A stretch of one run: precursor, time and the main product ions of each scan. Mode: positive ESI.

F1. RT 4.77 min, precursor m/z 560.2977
mz,intensity
80.0624,97
104.1139,122
184.0768,999
184.1077,84
216.1366,88
291.1683,93
303.1575,87
406.1907,98
524.2677,100
541.2724,90

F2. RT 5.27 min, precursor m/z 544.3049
mz,intensity
86.1013,244
104.1127,156
140.0783,165
184.0760,999
185.0933,132
209.1343,134
240.0956,143
274.1898,141
416.8856,132
527.2946,190

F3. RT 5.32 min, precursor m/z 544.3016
mz,intensity
86.1062,141
104.1120,683
105.1147,141
125.0042,420
167.0742,123
184.0749,999
290.9272,116
337.1545,130
381.1217,129
526.2961,172

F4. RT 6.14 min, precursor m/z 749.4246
mz,intensity
135.0866,87
150.0918,85
164.9310,90
184.0872,116
337.1990,85
351.2608,82
433.2473,99
437.1932,999
438.1971,447
439.1969,86

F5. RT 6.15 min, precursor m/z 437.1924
mz,intensity
86.1035,107
107.0886,138
109.0708,110
190.0600,89
227.0455,113
274.8315,100
282.2760,146
303.1216,128
306.0961,91
437.1917,999

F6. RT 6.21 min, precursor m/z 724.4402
mz,intensity
184.0718,191
191.0670,115
312.1703,122
335.2214,167
365.2220,128
415.2500,127
437.1912,999
438.1922,363
439.1918,154
524.4840,134

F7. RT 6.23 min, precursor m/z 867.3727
mz,intensity
164.9235,105
184.0726,194
339.0380,93
437.1996,258
453.1673,999
454.1672,421
455.1701,90
455.2436,111
457.2536,144
850.4712,88

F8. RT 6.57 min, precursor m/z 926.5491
mz,intensity
184.0759,195
531.2504,296
532.2522,93
566.3165,404
567.3157,238
568.3339,135
590.3201,999
591.3243,485
922.0071,102
924.0114,95

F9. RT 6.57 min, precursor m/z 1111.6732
mz,intensity
184.0766,483
185.0792,134
458.1736,121
531.2599,130
544.3484,151
568.3358,341
590.3223,999
591.3196,282
591.3602,159
614.2397,128

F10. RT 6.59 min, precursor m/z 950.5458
mz,intensity
161.1036,104
184.0726,344
385.2778,138
531.2472,195
532.2502,107
542.3165,135
590.3193,999
591.3269,338
592.3339,114
948.5004,103

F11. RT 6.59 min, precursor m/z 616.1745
mz,intensity
173.0935,107
184.0711,144
217.0843,110
257.1013,107
319.0774,105
384.1470,108
557.1634,358
558.1061,128
558.1702,182
616.1741,999

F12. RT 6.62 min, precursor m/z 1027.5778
mz,intensity
184.0767,317
385.2679,327
502.2931,502
503.2938,295
521.3425,408
526.2920,999
527.2931,367
542.3170,307
590.3226,610
591.3259,336

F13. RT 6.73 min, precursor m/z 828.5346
mz,intensity
146.9860,58
184.0758,88
313.2725,61
459.2478,267
460.2507,97
461.2540,78
518.3224,999
519.3223,294
520.3248,76

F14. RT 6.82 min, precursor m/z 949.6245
mz,intensity
104.1115,140
184.0773,151
185.0754,76
496.3392,999
496.4001,67
497.3405,509
498.3310,52
518.3199,223
519.3246,69
616.2022,57

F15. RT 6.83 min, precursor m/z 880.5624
mz,intensity
104.1122,212
184.0757,196
459.2478,229
460.2529,77
496.3407,81
497.3345,83
518.3200,999
518.4240,71
519.3232,477
520.3240,92

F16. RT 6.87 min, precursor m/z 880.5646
mz,intensity
104.1126,217
135.9450,66
184.0782,285
184.1140,66
459.2505,350
496.3376,142
518.3209,999
519.3231,521
544.3391,189
717.4623,69

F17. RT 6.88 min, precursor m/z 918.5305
mz,intensity
104.1129,168
184.0753,999
185.0788,226
459.2696,145
496.3417,153
518.3209,259
544.3345,164
900.5392,146
916.5379,164
918.5391,316

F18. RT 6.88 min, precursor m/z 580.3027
mz,intensity
98.0639,187
98.9952,99
104.1116,151
149.1022,96
172.0986,212
184.0753,999
210.0519,137
385.2698,121
577.3864,147
578.3923,95

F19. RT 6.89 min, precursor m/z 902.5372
mz,intensity
104.1104,81
184.0752,999
486.2741,72
496.3406,137
518.3202,150
544.3319,306
866.5029,79
882.5114,86
900.5316,231
902.5390,164

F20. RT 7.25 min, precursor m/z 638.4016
mz,intensity
184.0751,999
185.0795,86
277.2206,102
317.2078,215
318.2149,59
341.2118,65
342.2137,52
343.2266,91
349.2340,129
638.3983,94

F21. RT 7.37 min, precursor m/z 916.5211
mz,intensity
125.0018,71
125.0241,74
184.0757,999
546.3516,147
898.5301,81
912.5430,78
913.5768,110
914.5248,123
914.5646,112
916.5212,141

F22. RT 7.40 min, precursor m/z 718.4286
mz,intensity
184.0766,999
185.0804,89
186.0831,89
349.2312,289
371.1693,97
391.2126,118
395.2534,94
397.2391,151
655.3287,93
702.5643,94

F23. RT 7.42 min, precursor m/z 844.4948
mz,intensity
184.0758,999
313.2751,121
461.2669,74
504.3115,134
546.3467,83
547.3646,80
651.4660,83
826.4891,164
830.4960,95
844.4941,95

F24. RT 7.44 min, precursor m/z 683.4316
mz,intensity
184.0760,999
185.0784,84
278.8534,55
343.2274,93
367.2277,84
623.3190,60
646.3939,62
647.4003,59
680.4044,85
683.4348,308

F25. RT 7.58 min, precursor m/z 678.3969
mz,intensity
167.0695,106
184.0758,999
185.0773,109
237.1142,93
341.3024,109
354.1617,78
397.2343,89
503.3710,109
504.3712,97
678.3997,161

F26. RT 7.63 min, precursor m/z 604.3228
mz,intensity
120.9704,98
164.0101,102
184.0762,999
366.1387,114
443.2465,130
463.3021,194
465.3193,105
465.3597,83
561.2787,232
562.2867,97

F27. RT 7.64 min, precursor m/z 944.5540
mz,intensity
184.0771,999
185.0776,248
524.3641,99
546.3608,90
646.3550,115
905.5435,85
910.5516,95
924.5102,86
942.5262,121
944.5504,169

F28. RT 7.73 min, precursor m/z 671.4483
mz,intensity
149.1703,43
184.0751,275
308.8501,41
319.7318,41
345.2451,57
347.2196,999
348.2238,236
348.2794,41
349.2710,97
375.2434,42

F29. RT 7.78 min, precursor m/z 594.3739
mz,intensity
97.0371,173
184.0769,481
206.0236,175
295.1891,226
319.2191,255
321.2394,260
341.3034,999
342.3079,238
453.3243,197
455.3272,197

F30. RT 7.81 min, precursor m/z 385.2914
mz,intensity
77.0448,115
111.0470,103
123.1196,105
127.0812,87
131.0624,84
133.0656,90
136.9386,93
153.9737,94
324.3289,323
385.2914,999

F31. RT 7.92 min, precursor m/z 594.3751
mz,intensity
116.0667,146
155.0132,191
177.0624,157
184.0738,181
197.0869,152
308.2316,153
321.2321,258
341.3049,999
342.3019,329
379.3121,163

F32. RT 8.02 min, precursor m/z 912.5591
mz,intensity
86.0999,77
184.0760,999
239.0984,67
814.5340,59
874.5174,76
879.5490,67
896.5576,82
897.5716,91
910.5432,75
912.5531,161

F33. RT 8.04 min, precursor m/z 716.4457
mz,intensity
103.0426,88
184.0760,999
214.9928,92
277.1508,104
332.2315,85
335.2528,128
377.2684,92
505.5745,106
617.2694,106
716.4483,112

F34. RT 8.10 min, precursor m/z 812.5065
mz,intensity
184.0753,999
185.0808,129
245.2290,64
301.0534,76
313.2713,82
415.2449,65
653.4641,70
794.4953,66
796.5068,70
810.4851,119

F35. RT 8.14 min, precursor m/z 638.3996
mz,intensity
86.1029,212
125.0060,210
139.0730,145
184.0758,999
190.0956,135
322.2492,141
323.2241,153
335.2610,135
636.4003,157
638.3960,151

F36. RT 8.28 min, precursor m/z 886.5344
mz,intensity
181.0252,96
184.0755,999
185.0797,138
199.1151,107
235.0914,87
549.3868,95
831.4399,96
846.5196,88
866.5197,100
884.5295,291

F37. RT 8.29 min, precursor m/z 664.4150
mz,intensity
184.0766,999
186.0772,119
235.0885,96
331.2233,274
332.2328,110
333.2461,103
355.2242,137
517.2159,94
662.3866,93
664.4110,156

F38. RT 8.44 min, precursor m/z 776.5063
mz,intensity
171.0807,98
184.0767,999
185.0776,112
185.1023,90
208.9329,97
365.1537,105
392.2704,94
453.2432,94
458.3571,93
727.4650,100

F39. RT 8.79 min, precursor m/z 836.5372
mz,intensity
109.0699,71
184.0745,999
184.1029,119
185.0789,69
208.0079,68
305.2957,72
543.4056,93
623.4355,69
779.5237,118
818.5339,71

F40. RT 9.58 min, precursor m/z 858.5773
mz,intensity
184.0760,999
185.0808,444
239.2428,146
284.0958,152
369.3287,150
471.2329,180
528.2901,186
678.4681,150
856.5549,146
856.5876,272

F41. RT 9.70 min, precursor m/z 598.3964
mz,intensity
86.1147,132
166.0924,142
188.0922,134
235.0889,138
302.2034,132
422.2476,200
485.3411,166
536.3276,130
595.4247,138
598.3955,999

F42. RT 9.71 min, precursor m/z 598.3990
mz,intensity
134.0884,208
144.0812,208
166.0909,220
188.1016,238
251.1512,208
264.2686,208
271.1144,202
329.2098,251
456.2411,232
598.3934,999

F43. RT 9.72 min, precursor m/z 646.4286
mz,intensity
223.1038,153
234.1533,163
241.1104,134
262.1466,108
281.1599,107
385.1892,93
474.2841,195
534.3027,102
586.4159,115
646.4296,999

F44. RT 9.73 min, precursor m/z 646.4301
mz,intensity
223.0980,107
239.0926,91
280.1552,259
286.1942,92
474.2912,132
586.4028,171
587.4125,131
644.4180,105
644.5703,97
646.4308,999

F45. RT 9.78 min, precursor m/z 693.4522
mz,intensity
121.0354,149
138.0668,153
193.0834,268
294.2868,151
309.1360,155
367.1502,153
505.3517,183
690.4466,194
691.4558,241
693.4538,999

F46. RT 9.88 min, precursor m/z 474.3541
mz,intensity
46.9226,154
107.0866,176
157.1123,125
171.0763,154
362.2284,282
363.2339,160
430.3430,156
471.3317,141
472.2580,137
474.3522,999

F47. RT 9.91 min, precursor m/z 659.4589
mz,intensity
134.0259,158
265.1455,169
269.1435,183
271.1109,240
353.2041,288
354.2060,191
445.2672,175
465.3367,228
599.4397,376
659.4614,999

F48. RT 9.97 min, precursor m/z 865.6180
mz,intensity
89.0629,125
133.0834,121
184.0753,999
185.0727,114
202.8575,130
293.1797,112
446.3710,141
477.3276,139
725.6530,123
865.6159,819

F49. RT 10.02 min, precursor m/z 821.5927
mz,intensity
104.1146,128
118.1013,134
180.1118,138
184.0753,999
185.0779,287
198.9778,124
341.3139,128
400.1915,126
805.5356,126
821.5966,869

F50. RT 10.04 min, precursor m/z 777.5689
mz,intensity
104.1154,61
111.1225,63
117.0965,167
184.0760,419
185.0745,64
231.0284,70
567.4009,65
756.5658,96
772.6017,99
777.5703,999

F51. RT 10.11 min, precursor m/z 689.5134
mz,intensity
87.0483,132
117.0965,136
248.1097,126
348.1794,138
352.1689,126
385.1870,132
619.4316,128
632.4464,193
687.4138,156
689.5155,999

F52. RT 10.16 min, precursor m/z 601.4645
mz,intensity
109.1055,151
211.0846,107
233.1513,113
327.1780,111
339.0886,111
341.1672,109
417.1486,113
428.1701,116
599.5416,109
601.4641,999

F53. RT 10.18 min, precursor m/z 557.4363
mz,intensity
175.1499,118
198.0872,122
217.0200,120
293.1866,122
302.0855,120
383.2206,110
408.3408,112
485.3147,108
515.4478,146
557.4361,999

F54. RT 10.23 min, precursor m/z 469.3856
mz,intensity
133.0955,43
135.1235,33
137.1365,35
217.2045,40
254.1522,38
296.9905,35
336.2941,38
341.0974,33
429.9034,33
469.3864,999

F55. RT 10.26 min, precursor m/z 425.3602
mz,intensity
76.9629,79
110.1078,120
118.9778,83
235.1405,92
328.8304,95
371.0573,91
391.4675,86
395.4104,88
400.4065,82
425.3593,999

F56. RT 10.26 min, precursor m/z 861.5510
mz,intensity
415.1770,999
416.1791,401
471.2357,771
527.2988,854
528.3055,283
529.3063,341
581.2391,310
582.2407,281
619.2838,296
637.3011,318

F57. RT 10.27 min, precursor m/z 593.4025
mz,intensity
121.0727,168
213.0820,240
268.2999,170
332.2239,190
365.2182,180
442.4950,183
481.2730,216
533.3757,192
591.3863,411
593.3974,999

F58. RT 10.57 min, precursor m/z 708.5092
mz,intensity
495.2636,338
496.2690,279
551.3264,829
552.3292,230
607.3915,999
608.3906,517
609.4000,148
663.4554,921
664.4582,370
665.4649,246

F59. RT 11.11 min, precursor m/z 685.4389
mz,intensity
87.0515,242
109.1062,134
115.0802,132
189.1223,130
208.0414,138
274.9748,134
327.1403,147
431.3745,164
444.9890,132
685.4357,999

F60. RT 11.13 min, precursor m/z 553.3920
mz,intensity
137.0605,135
313.0437,166
313.1830,999
314.1936,206
315.1736,180
509.4623,194
550.6284,625
551.4684,166
551.6313,474
553.3954,437

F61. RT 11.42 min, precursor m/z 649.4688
mz,intensity
123.0831,152
124.0940,213
215.0897,143
292.2017,141
511.4122,160
535.3419,139
537.3342,149
601.3882,166
647.4552,312
649.4666,999

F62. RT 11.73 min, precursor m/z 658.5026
mz,intensity
151.8874,125
177.1264,148
192.1104,133
217.0061,129
433.2456,166
434.2410,140
447.1877,142
546.3821,384
656.4924,388
658.5033,999

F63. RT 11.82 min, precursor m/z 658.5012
mz,intensity
80.9524,219
189.0201,118
270.9863,125
371.1558,185
434.2587,181
459.2802,125
513.2729,112
546.3807,138
547.3760,178
658.4987,999

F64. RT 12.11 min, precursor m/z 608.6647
mz,intensity
85.1046,161
113.0665,171
269.3098,164
282.3143,999
301.0004,171
493.1388,186
520.5763,250
538.5818,301
605.3999,222
608.6565,256

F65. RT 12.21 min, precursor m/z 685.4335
mz,intensity
148.0096,142
151.1554,190
197.0787,169
216.9229,142
313.1229,178
325.1319,166
377.2594,151
432.0868,144
520.8214,161
685.4316,999

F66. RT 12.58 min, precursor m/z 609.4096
mz,intensity
117.0923,158
144.1319,181
268.2992,165
282.3179,429
299.1554,177
360.1145,170
520.5750,221
539.5931,214
606.4724,179
609.4182,999

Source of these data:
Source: Mus musculus
Acquired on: maXis
Genotype: specific pathogen free
Health: healthy
Extract: ethanol-water (9:1)
Method: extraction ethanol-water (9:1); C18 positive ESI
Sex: female
Study: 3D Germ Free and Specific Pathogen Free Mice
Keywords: mouse
